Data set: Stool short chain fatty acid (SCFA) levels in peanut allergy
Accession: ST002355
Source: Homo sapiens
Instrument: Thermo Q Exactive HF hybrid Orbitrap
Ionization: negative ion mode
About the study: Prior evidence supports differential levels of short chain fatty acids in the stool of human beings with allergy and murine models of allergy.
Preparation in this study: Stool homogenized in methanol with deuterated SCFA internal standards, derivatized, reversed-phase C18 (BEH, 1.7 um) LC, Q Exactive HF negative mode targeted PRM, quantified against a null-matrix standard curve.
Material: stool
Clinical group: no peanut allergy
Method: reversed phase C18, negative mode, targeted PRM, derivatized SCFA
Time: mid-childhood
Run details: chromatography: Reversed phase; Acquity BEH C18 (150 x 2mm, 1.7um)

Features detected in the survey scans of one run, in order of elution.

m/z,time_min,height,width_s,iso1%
342.8248,6.09,5.8e3,6,-
161.0446,6.09,5.0e3,6,-
373.9052,6.09,4.7e3,2,-
174.9967,6.10,1.4e4,6,-
163.0391,6.10,7.3e3,18,-
323.1613,6.10,5.3e3,1,-
231.8629,6.10,5.2e3,9,-
388.8741,6.10,5.0e3,4,-
384.8626,6.10,4.8e3,5,-
211.0970,6.11,1.4e4,85,-
283.9468,6.11,5.8e3,7,-
204.9561,6.11,5.4e3,10,-
390.9014,6.11,6.4e3,11,-
194.9880,6.11,6.2e3,4,-
405.8765,6.11,4.7e3,2,-
277.0941,6.12,8.6e3,4,-
219.8621,6.12,6.7e3,20,-
191.9294,6.12,6.2e3,4,-
296.9477,6.12,6.1e3,23,-
160.8410,6.13,9.3e3,56,-
153.9958,6.13,8.4e3,3,-
317.8921,6.13,8.3e3,34,-
291.0736,6.13,5.4e3,2,-
301.9410,6.13,5.3e3,3,-
226.8995,6.13,5.1e3,8,-
236.9119,6.13,5.0e3,9,-
174.9146,6.13,1.3e4,3,-
239.1285,6.13,4.7e3,6,-
268.9206,6.14,5.2e3,2,-
171.0191,6.14,6.7e3,2,-
216.0127,6.14,5.1e3,2,-
167.8358,6.14,2.0e4,20,-
353.1467,6.15,2.1e4,3,-
261.1343,6.15,1.0e4,25,-
341.9055,6.15,5.2e3,3,-
229.9369,6.15,5.1e3,4,-
285.0802,6.15,5.1e3,4,-
160.9143,6.16,9.2e3,3,-
324.8587,6.16,5.5e3,8,-
358.8609,6.16,5.1e3,5,-
171.8310,6.16,4.7e3,3,-
172.9816,6.16,4.6e3,2,-
159.1017,6.16,7.9e3,65,-
194.9364,6.16,5.4e3,3,-
204.9661,6.16,4.9e3,8,-
309.1477,6.17,5.5e3,2,-
255.8219,6.17,1.1e4,21,-
197.8073,6.17,6.0e3,8,-
391.8968,6.17,5.1e3,3,-
309.8564,6.18,6.8e3,33,-
209.8332,6.18,1.9e4,42,-
455.9789,6.18,8.5e3,4,-
286.9120,6.18,5.7e3,5,-
220.9234,6.18,5.1e3,3,-
377.8576,6.18,4.9e3,5,-
257.8190,6.18,1.3e4,31,-
429.0411,6.18,9.1e3,3,-
453.9814,6.18,7.6e3,4,-
165.8935,6.18,6.4e3,4,-
239.0922,6.18,6.1e3,34,-
451.0719,6.19,1.3e4,3,-
191.9308,6.19,6.3e3,5,-
447.0602,6.19,7.4e3,2,-
237.9241,6.19,5.5e3,39,-
375.8438,6.19,4.9e3,2,-
385.8799,6.19,4.6e3,2,-
250.9154,6.20,5.4e3,8,-
384.8625,6.20,4.8e3,2,-
208.9603,6.20,4.6e3,2,-
387.8756,6.20,6.3e3,3,-
301.9344,6.20,4.8e3,5,-
407.0951,6.21,9.5e3,4,-
329.8383,6.21,4.9e3,2,-
422.0138,6.21,1.9e4,4,-
221.9024,6.21,8.6e3,66,-
350.8584,6.21,5.3e3,18,-
174.9153,6.22,9.3e3,9,-
241.1020,6.22,8.5e3,3,-
468.8966,6.22,6.5e3,2,-
235.8632,6.22,6.3e3,9,-
191.9300,6.22,5.9e3,2,-
236.9361,6.22,5.8e3,22,-
424.8183,6.22,5.4e3,6,-
352.8726,6.22,5.2e3,7,-
180.9301,6.22,9.6e3,3,-
160.9142,6.22,7.6e3,2,-
200.1285,6.22,7.4e3,17,-
176.8998,6.22,4.8e3,3,-
267.9237,6.22,4.6e3,6,-
207.0116,6.23,5.1e3,3,-
204.9661,6.23,7.2e3,22,-
259.9093,6.24,6.0e3,12,-
469.9130,6.24,5.6e3,10,-
306.9375,6.24,5.3e3,2,-
171.9403,6.24,5.0e3,8,-
238.8706,6.24,4.8e3,3,-
194.9364,6.24,4.9e3,6,-
168.8354,6.24,6.2e3,6,-
171.0191,6.24,6.2e3,3,-
202.9603,6.24,5.7e3,4,-
